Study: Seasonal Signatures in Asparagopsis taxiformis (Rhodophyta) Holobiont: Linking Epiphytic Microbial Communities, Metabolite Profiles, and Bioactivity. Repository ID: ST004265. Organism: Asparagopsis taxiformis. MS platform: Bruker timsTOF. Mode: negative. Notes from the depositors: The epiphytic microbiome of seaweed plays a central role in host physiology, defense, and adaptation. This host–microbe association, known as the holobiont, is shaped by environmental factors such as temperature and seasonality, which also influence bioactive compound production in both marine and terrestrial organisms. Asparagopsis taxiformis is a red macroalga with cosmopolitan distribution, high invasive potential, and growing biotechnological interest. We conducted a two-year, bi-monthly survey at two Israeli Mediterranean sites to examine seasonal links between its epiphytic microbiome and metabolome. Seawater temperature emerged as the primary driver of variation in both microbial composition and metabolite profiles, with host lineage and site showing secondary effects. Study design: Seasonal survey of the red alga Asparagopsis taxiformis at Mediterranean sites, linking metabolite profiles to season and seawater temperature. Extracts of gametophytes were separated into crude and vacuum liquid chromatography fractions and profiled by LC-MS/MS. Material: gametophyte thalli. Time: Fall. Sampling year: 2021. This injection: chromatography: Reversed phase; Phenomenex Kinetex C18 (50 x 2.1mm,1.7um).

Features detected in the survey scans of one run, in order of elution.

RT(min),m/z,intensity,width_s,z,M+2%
9.08,496.2813,2.0e3,32,-,-
9.08,411.2580,1.6e3,17,-,-
9.08,236.1057,1.4e3,25,-,-
9.08,297.2439,1.4e3,31,-,-
9.11,651.4469,7.8e3,9,1,-
9.11,409.4048,2.4e3,73,-,-
9.11,637.4319,1.9e3,9,-,-
9.14,755.6387,6.7e3,7,1,-
9.14,349.2360,6.5e3,11,-,-
9.14,689.5206,5.9e3,9,1,-
9.14,587.4532,4.8e3,7,1,-
9.14,559.4704,4.6e3,9,-,-
9.14,363.2514,4.5e3,7,-,-
9.14,281.7254,4.3e3,9,-,-
9.14,281.5129,4.3e3,7,-,-
9.14,339.2069,4.1e3,7,-,-
9.14,537.4886,3.9e3,7,-,-
9.14,321.2413,3.8e3,9,-,-
9.14,280.2649,3.5e3,9,-,-
9.14,476.2755,3.5e3,15,-,-
9.14,363.1748,2.2e3,11,-,-
9.14,666.3020,2.2e3,37,-,-
9.14,668.3170,1.1e3,17,-,-
9.18,604.4617,6.4e3,7,-,-
9.18,560.4357,3.1e3,7,-,-
9.18,555.2273,3.0e3,11,-,-
9.18,519.2518,2.8e3,11,-,-
9.18,361.1748,2.6e3,11,-,-
9.18,410.2658,2.3e3,71,-,-
9.21,604.4257,3.4e3,7,-,-
9.21,517.2534,3.2e3,11,-,-
9.21,496.3646,3.0e3,11,-,-
9.24,499.3631,5.6e3,8,-,-
9.24,477.3597,3.7e3,13,-,-
9.24,355.2857,3.5e3,9,-,-
9.24,590.4451,2.6e3,11,-,-
9.24,509.2830,2.4e3,9,-,-
9.24,680.6192,1.8e3,61,-,-
9.24,335.1591,1.8e3,13,-,-
9.27,460.3462,7.4e3,8,-,-
9.27,446.3313,3.6e3,9,-,-
9.27,865.5245,1.7e3,47,-,-
9.30,443.1217,6.8e3,8,-,-
9.30,481.0958,5.2e3,8,-,-
9.30,565.3102,2.8e3,13,-,-
9.30,567.3089,2.5e3,13,-,-
9.30,553.2938,2.1e3,11,-,-
9.30,507.2878,2.0e3,11,-,-
9.30,551.2940,1.9e3,11,-,-
9.33,401.2910,7.1e3,8,-,-
9.33,541.2638,2.7e3,19,-,-
9.33,543.2640,2.6e3,19,-,-
9.33,505.2896,1.7e3,8,-,-
9.36,589.4139,7.9e3,9,-,-
9.36,244.8281,1.8e3,49,-,-
9.40,516.2105,6.9e3,7,-,-
9.40,186.9262,4.9e3,11,-,-
9.40,618.4420,3.5e3,7,-,-
9.40,299.0266,3.3e3,13,-,-
9.40,413.3383,3.1e3,7,-,-
9.40,553.3676,1.7e3,19,-,-
9.40,842.4819,1.6e3,52,-,-
9.43,494.3482,5.0e3,13,-,-
9.43,743.6398,3.6e3,7,-,-
9.43,325.1842,2.2e3,7,-,-
9.43,728.3414,2.2e3,7,-,-
9.43,555.3889,2.0e3,11,-,-
9.43,841.4824,1.7e3,15,-,-
9.43,367.1625,1.6e3,72,-,-
9.46,469.2870,4.0e3,41,-,-
9.46,532.3646,2.7e3,9,-,-
9.46,447.2370,2.6e3,52,-,-
9.46,511.2562,1.3e3,8,-,-
9.46,805.5037,1.3e3,32,-,-
9.49,529.1713,2.6e3,17,-,-
9.49,354.3090,1.8e3,13,-,-
9.52,465.3586,7.6e3,8,-,-
9.52,367.3214,3.4e3,9,-,-
9.52,488.2567,2.0e3,8,-,-
9.52,851.5082,1.6e3,26,-,-
9.52,316.7392,1.1e3,35,-,-
9.55,585.2161,7.0e3,19,1,-
9.55,758.8361,5.6e3,8,-,-
9.55,701.4421,5.4e3,13,1,-
9.55,764.8302,5.2e3,8,-,-
9.55,808.8368,4.2e3,8,-,-
9.55,633.2188,2.8e3,11,-,-
9.55,652.2863,2.7e3,13,-,-
9.55,626.1917,2.0e3,15,-,-
9.55,667.1396,1.4e3,11,-,-
9.55,503.2549,1.4e3,9,-,-
9.55,622.1954,1.4e3,13,-,-
9.58,323.2592,7.4e3,11,-,-
9.58,333.2800,6.0e3,8,-,-
9.58,417.3393,5.2e3,28,1,-
9.58,603.4302,5.1e3,8,-,-
9.58,806.8387,4.3e3,8,-,-
9.58,720.2938,3.3e3,11,-,-
9.58,669.1383,1.5e3,11,-,-
9.58,135.8948,1.4e3,17,-,-
9.58,411.2587,1.2e3,11,-,-
9.61,328.2860,2.4e3,8,-,-
9.61,345.2808,1.9e3,28,-,-
9.61,635.2170,1.4e3,11,-,-
9.64,295.1554,7.6e3,11,-,-
9.64,621.1922,3.9e3,19,-,-
9.64,653.4286,2.6e3,28,1,-
9.64,747.4464,2.2e3,9,-,-
9.64,443.3527,1.8e3,21,-,-
9.64,715.1270,1.4e3,11,-,-
9.64,733.4363,1.4e3,11,-,-
9.68,625.5594,5.3e3,13,1,-
9.68,435.2968,1.8e3,73,-,-
9.68,627.1878,1.8e3,11,-,-
9.71,324.2913,3.8e3,28,-,-
9.71,221.1547,3.0e3,109,-,-
9.71,478.3544,2.6e3,11,-,-
9.71,749.4625,1.3e3,22,-,-
9.74,223.0286,7.7e3,8,-,-
9.74,429.3367,3.4e3,11,-,-
9.74,517.3899,3.0e3,21,-,-
9.74,733.4681,2.6e3,60,-,-
9.74,381.3740,1.8e3,19,-,-
9.74,215.8377,1.3e3,17,-,-
9.77,493.3895,7.4e3,8,-,-
9.77,457.3685,4.5e3,19,1,-
9.77,587.4361,2.4e3,9,-,-
9.77,507.2873,1.5e3,11,-,-
9.77,680.6193,1.3e3,11,-,-
9.80,556.3016,5.0e3,19,1,-
9.80,680.3181,4.5e3,19,1,-
9.80,666.3026,3.1e3,21,-,-
9.80,424.4240,2.9e3,62,-,-
9.80,421.2811,1.8e3,101,-,-
9.80,503.2559,1.7e3,9,-,-
9.83,476.2758,6.8e3,15,1,-
9.83,496.2820,6.5e3,15,1,-
9.83,459.3478,6.5e3,9,-,-
9.83,455.3527,4.8e3,13,-,-
9.83,391.0212,4.8e3,17,-,-
9.83,405.0370,4.7e3,15,-,-
9.83,332.2970,4.5e3,15,-,-
9.83,612.2717,3.8e3,11,-,-
9.83,536.2942,2.8e3,15,1,-
9.83,345.0156,2.6e3,8,-,-
9.83,305.0038,2.5e3,15,-,-
9.83,481.3027,2.4e3,130,-,-
9.83,286.7406,1.8e3,7,-,-
9.86,160.8432,4.5e3,9,-,-
9.86,488.2573,4.2e3,11,-,-
9.86,448.2436,1.9e3,7,-,-
9.86,528.2694,1.5e3,9,-,-
9.90,283.8545,7.8e3,7,-,-
9.90,351.2524,7.7e3,11,1,-
9.90,284.0467,7.2e3,7,-,-
9.90,284.2010,6.7e3,11,-,-
9.90,403.3070,6.7e3,11,-,-
9.90,441.2629,6.1e3,45,1,-
9.90,284.4228,5.9e3,7,-,-
9.90,523.3488,5.3e3,9,1,-
9.90,341.2232,4.7e3,7,-,-
9.90,379.2525,4.5e3,9,-,-
9.90,691.5370,3.6e3,7,-,-
9.90,285.1258,3.6e3,7,-,-
9.90,925.8436,3.1e3,9,-,-
9.90,363.1855,2.9e3,98,-,-
9.90,679.2762,2.5e3,83,-,-
9.90,817.6238,2.4e3,7,-,-
9.90,365.1884,2.1e3,7,-,-
9.90,633.2861,1.9e3,83,-,-
9.90,563.2481,1.8e3,47,-,-
9.90,619.1579,1.8e3,13,-,-
9.90,631.2889,1.7e3,21,-,-
9.90,489.3600,1.5e3,13,-,-
9.93,365.2660,7.4e3,21,1,-
9.93,284.1328,5.9e3,7,-,-
9.93,381.3377,4.3e3,11,-,-
9.93,581.1673,3.9e3,17,-,-
9.93,476.3393,2.8e3,13,-,-
9.93,323.2582,2.4e3,9,-,-
9.93,583.1667,2.1e3,17,-,-
9.93,579.1688,2.1e3,13,-,-
9.93,553.3112,1.7e3,39,-,-
9.93,527.2705,1.2e3,9,-,-
9.96,617.1454,2.3e3,15,-,-
9.96,506.3934,1.6e3,15,-,-
9.99,729.4326,4.8e3,13,1,-
9.99,326.3068,4.1e3,7,-,-
9.99,715.4186,2.1e3,13,-,-
9.99,619.1437,2.1e3,7,-,-
10.02,639.5746,5.1e3,8,1,-
10.02,477.3580,3.6e3,6,-,-
10.02,473.0737,2.0e3,7,-,-
10.02,427.0677,1.6e3,7,-,-
10.08,649.1297,6.1e3,17,1,88
10.08,685.1058,4.6e3,17,1,-
10.08,445.3675,2.4e3,19,-,-
10.08,653.1275,2.3e3,19,-,-
10.08,720.3203,2.0e3,30,-,-
10.08,683.1077,1.9e3,11,-,-
10.08,663.1068,1.6e3,13,-,-
10.08,556.2690,1.6e3,43,-,-
10.11,687.1040,5.2e3,15,1,49
10.11,633.4379,3.3e3,8,-,-
10.11,697.1311,2.5e3,23,-,-
10.11,647.1314,2.3e3,15,-,-
10.11,239.0601,2.3e3,11,-,-
10.11,695.1333,1.9e3,11,-,-
10.11,771.4401,1.8e3,19,-,-
10.11,511.2609,1.8e3,71,-,-
10.11,466.3103,1.4e3,15,-,-
10.14,585.1982,6.6e3,9,-,-
10.14,583.2000,3.5e3,8,-,-
10.14,631.2044,3.2e3,9,-,-
10.14,587.1974,2.8e3,9,-,-
10.14,621.1748,1.9e3,22,-,-
10.14,773.4393,1.8e3,15,-,-
10.18,443.3527,5.3e3,8,-,-
10.18,503.3740,4.0e3,17,1,-
10.18,489.3590,2.8e3,13,-,-
10.18,439.3211,1.7e3,8,-,-
10.18,665.1081,1.4e3,13,-,-
10.18,519.3068,1.2e3,13,-,-
10.21,605.2644,7.4e3,9,1,-
10.21,575.4711,7.0e3,8,-,-
10.21,615.2938,6.8e3,9,1,106
10.21,720.2941,5.5e3,9,-,-
10.21,643.4604,3.7e3,11,1,-
10.21,328.2860,3.7e3,11,-,-
10.21,279.2332,3.0e3,13,-,-
10.21,487.2647,3.0e3,13,-,-
10.21,843.6190,1.7e3,38,-,-
10.24,405.2863,8.0e3,77,1,-
10.24,377.2952,6.9e3,71,-,-
10.24,631.3065,6.8e3,9,1,-
10.24,457.3690,5.8e3,11,-,-
10.24,629.3096,5.8e3,9,1,-
10.24,603.4658,5.2e3,17,1,-
10.24,569.2840,4.1e3,26,1,105
10.24,827.5524,3.3e3,8,-,-
10.24,140.9865,3.1e3,8,-,-
10.24,839.5889,2.4e3,19,1,-
10.24,651.5202,2.0e3,45,-,-
10.27,670.5081,7.9e3,8,1,-
10.27,567.2044,2.3e3,19,-,-
10.27,669.4817,1.7e3,8,-,-
10.27,825.5711,1.4e3,9,-,-
10.30,631.4614,7.5e3,13,1,-
10.30,832.3230,5.1e3,34,1,-
10.30,818.3079,3.6e3,28,1,-
10.30,615.2116,2.7e3,9,-,-
10.30,603.1815,1.8e3,11,-,-
10.30,613.2109,1.8e3,13,-,-
10.30,215.8380,1.5e3,34,-,-
10.30,393.3744,1.4e3,11,-,-
10.33,407.3535,7.3e3,8,-,-
10.33,182.9888,4.4e3,168,-,-
10.33,629.2260,2.4e3,21,-,-
10.33,515.4141,2.0e3,8,-,-
10.33,567.4630,1.9e3,11,-,-
10.33,589.4650,1.8e3,21,-,-
10.33,683.3373,1.3e3,11,-,-
10.33,455.2725,1.2e3,21,-,-
10.36,1063.3505,3.4e3,23,1,-
10.36,647.4566,2.8e3,9,-,-
10.36,611.1909,2.5e3,26,-,-
10.36,391.0212,2.2e3,11,-,-
10.36,367.2625,1.4e3,54,-,-
10.40,553.1498,7.0e3,9,-,-
10.40,572.2081,6.7e3,8,-,-
10.40,617.2237,5.2e3,26,1,57
10.40,332.2958,3.5e3,17,-,-
10.40,669.4939,3.4e3,9,-,-
10.40,593.1031,2.6e3,9,-,-
10.40,797.4471,2.6e3,8,-,-
10.40,405.0372,2.5e3,15,-,-
10.40,606.1996,1.9e3,19,-,-
10.40,677.2806,1.9e3,23,-,-
10.40,678.2773,1.8e3,21,-,-
10.40,593.3265,1.4e3,9,-,-
10.40,579.3095,1.4e3,8,-,-
10.40,637.5033,1.2e3,26,-,-
10.40,443.8441,1.1e3,9,-,-
10.43,597.3921,7.1e3,8,-,-
10.43,108.9964,4.3e3,9,-,-
10.43,478.3551,3.0e3,15,-,-
10.43,595.1011,2.6e3,9,-,-
10.43,395.3532,2.5e3,15,-,-
10.43,616.4621,2.1e3,13,-,-
10.43,567.2821,1.7e3,8,-,-
10.43,641.3075,1.3e3,11,-,-
10.46,663.3651,6.9e3,8,-,-
10.46,336.3272,6.6e3,8,-,-
10.46,833.6767,2.8e3,83,-,-
10.46,555.2669,2.8e3,119,-,-
10.46,681.4721,2.0e3,11,-,-
10.49,915.5980,5.4e3,13,1,-
10.49,297.0474,4.5e3,8,-,-
10.49,699.4209,4.3e3,9,-,-
10.49,351.2029,4.2e3,128,-,-
10.49,829.5110,4.1e3,8,-,-
10.49,625.3890,2.8e3,19,-,-
10.49,565.1733,1.6e3,8,-,-
10.49,489.3788,1.4e3,26,-,-
10.49,297.2439,1.4e3,21,-,-
10.52,397.3687,6.8e3,11,1,-
10.52,422.8401,5.1e3,8,2,-
10.52,664.4899,3.6e3,101,1,-
10.52,597.4884,1.7e3,21,-,-
10.52,749.4606,1.5e3,19,-,-
10.55,682.3332,6.9e3,11,1,-
10.55,633.4362,6.0e3,9,1,-
10.55,619.4219,4.4e3,9,-,-
10.55,479.3736,2.7e3,8,-,-
10.55,345.2831,1.8e3,24,-,-
10.55,662.3274,1.8e3,8,-,-
10.55,123.9020,1.7e3,13,-,-
10.55,174.0770,1.4e3,13,-,-
10.55,719.4516,1.3e3,11,-,-
10.58,417.3402,8.0e3,79,1,-
10.58,477.3591,2.5e3,15,-,-
10.58,611.3838,2.5e3,38,-,-
10.58,615.3634,2.2e3,30,-,-
10.58,670.4132,2.0e3,7,-,-
10.62,631.2386,4.0e3,26,-,-
10.62,539.1932,4.0e3,9,-,-
10.62,575.1695,3.4e3,9,-,-
10.62,585.1981,2.9e3,7,-,-
10.62,186.9261,2.8e3,15,-,-
10.62,595.1413,2.5e3,9,-,-
10.62,713.4034,2.5e3,28,-,-
10.62,599.2150,2.3e3,9,-,-
10.62,715.4190,2.2e3,23,-,-
10.62,577.1672,2.1e3,7,-,-
10.62,629.2389,2.1e3,7,-,-
10.62,695.4748,2.1e3,19,-,-
10.62,663.5189,1.8e3,47,-,-
10.62,487.3662,1.7e3,23,-,-
10.62,583.2001,1.6e3,7,-,-
10.62,541.1907,1.5e3,7,-,-
10.65,597.1390,3.4e3,11,-,-
10.65,734.3090,3.3e3,32,-,-
10.65,328.2857,3.2e3,11,-,-
10.65,665.5356,2.2e3,103,-,-
10.65,633.2378,1.8e3,23,-,-
10.65,332.2886,1.8e3,34,-,-
10.65,725.4526,1.7e3,49,-,-
10.65,717.4728,1.4e3,36,-,-
10.65,750.3039,1.3e3,9,-,-
10.68,435.8480,7.1e3,9,2,-
10.68,365.2844,4.8e3,19,-,-
10.68,638.8971,3.8e3,9,-,-
10.68,736.2883,3.4e3,13,-,-
10.68,344.2804,3.1e3,13,-,-
10.68,636.9004,2.7e3,9,-,-
10.68,549.4221,1.9e3,74,-,-
10.68,735.4849,1.6e3,46,-,-
10.68,567.4630,1.6e3,9,-,-
10.68,597.4519,1.4e3,13,-,-
10.71,505.3889,6.2e3,11,-,-
10.71,729.4338,5.9e3,13,1,-
10.71,651.1288,4.6e3,13,-,-
10.71,649.1292,4.6e3,13,-,-
10.71,503.3736,4.4e3,13,-,-
10.71,721.5003,4.3e3,26,1,-
10.71,747.5183,4.3e3,9,-,-
10.71,723.4541,4.3e3,89,-,-
10.71,491.3736,3.5e3,23,-,-
10.71,732.2948,3.5e3,9,-,-
10.71,489.3599,3.2e3,13,-,-
10.71,685.1055,2.9e3,11,-,-
10.71,689.1022,2.5e3,8,-,-
10.71,751.5360,2.0e3,36,-,-
10.71,647.1317,1.8e3,8,-,-
10.74,571.2955,7.1e3,11,1,22
10.74,773.5343,6.4e3,15,1,-
10.74,595.3421,4.7e3,11,-,-
10.74,467.4109,4.5e3,8,-,-
10.74,581.3249,3.7e3,13,-,-
10.74,605.1810,3.7e3,11,-,-
10.74,409.3686,3.6e3,11,-,-
10.74,403.3246,3.5e3,114,-,-
10.74,687.1032,3.4e3,11,-,-
10.74,141.0171,3.0e3,52,-,-
10.74,712.4253,2.5e3,8,-,-
10.74,535.3187,2.4e3,9,-,-
10.74,687.5004,2.0e3,26,-,-
10.74,614.3582,1.9e3,54,-,-
10.74,196.9020,1.9e3,58,-,-
10.74,609.4377,1.9e3,21,-,-
10.77,573.1993,7.7e3,11,1,-
10.77,527.1932,6.6e3,13,-,-
10.77,587.2143,5.3e3,9,-,-
10.77,695.3920,5.3e3,9,-,-
10.77,581.3581,4.9e3,87,-,-
10.77,569.2953,4.8e3,17,-,-
10.77,548.4245,3.6e3,78,-,-
10.77,746.3461,3.5e3,24,-,-
10.77,529.1915,3.2e3,9,-,-
10.77,589.2127,3.0e3,8,-,-
